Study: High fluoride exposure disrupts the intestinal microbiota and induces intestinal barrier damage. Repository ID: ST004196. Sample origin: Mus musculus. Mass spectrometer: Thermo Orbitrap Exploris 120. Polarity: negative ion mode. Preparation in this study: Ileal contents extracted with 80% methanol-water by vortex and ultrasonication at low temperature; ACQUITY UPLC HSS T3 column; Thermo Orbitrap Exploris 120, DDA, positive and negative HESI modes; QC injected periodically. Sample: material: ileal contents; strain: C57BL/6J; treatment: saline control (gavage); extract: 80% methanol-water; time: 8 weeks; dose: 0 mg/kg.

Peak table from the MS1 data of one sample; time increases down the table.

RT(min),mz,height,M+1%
5.45,335.2221,1.3e6,25
5.46,494.2946,4.9e5,24
5.46,439.3640,4.0e5,33
5.46,612.3297,4.0e5,48
5.47,633.3635,2.0e6,39
5.47,419.2560,5.3e5,-
5.47,387.2379,4.3e5,-
5.47,117.9284,3.0e6,-
5.47,579.3165,4.7e5,35
5.48,115.9205,3.5e6,6
5.48,609.3635,3.2e6,36
5.48,399.2498,4.3e5,27
5.49,371.2542,2.7e6,21
5.49,471.1795,6.2e5,34
5.49,564.3296,5.1e5,37
5.50,477.2455,8.9e5,24
5.50,499.3104,4.4e5,-
5.51,677.2987,1.4e6,54
5.51,459.2718,1.1e6,28
5.51,491.2092,8.1e5,31
5.51,509.2202,7.8e5,45
5.51,800.5122,4.2e5,58
5.51,969.6662,4.1e5,54
5.51,591.3528,2.8e6,37
5.51,101.9335,2.6e6,-
5.51,427.2611,2.5e6,25
5.51,783.5762,1.6e6,55
5.51,435.2743,1.2e6,30
5.51,309.2064,8.2e5,-
5.51,539.2147,5.8e5,31
5.51,438.1981,3.9e5,-
5.52,317.2115,6.1e5,21
5.52,389.2686,6.1e5,29
5.52,313.0777,4.9e5,-
5.52,481.2430,4.2e5,41
5.52,392.2627,9.8e5,30
5.52,405.2759,7.1e5,32
5.52,762.5722,4.3e5,-
5.53,375.2380,4.8e5,27
5.53,117.9284,3.3e6,-
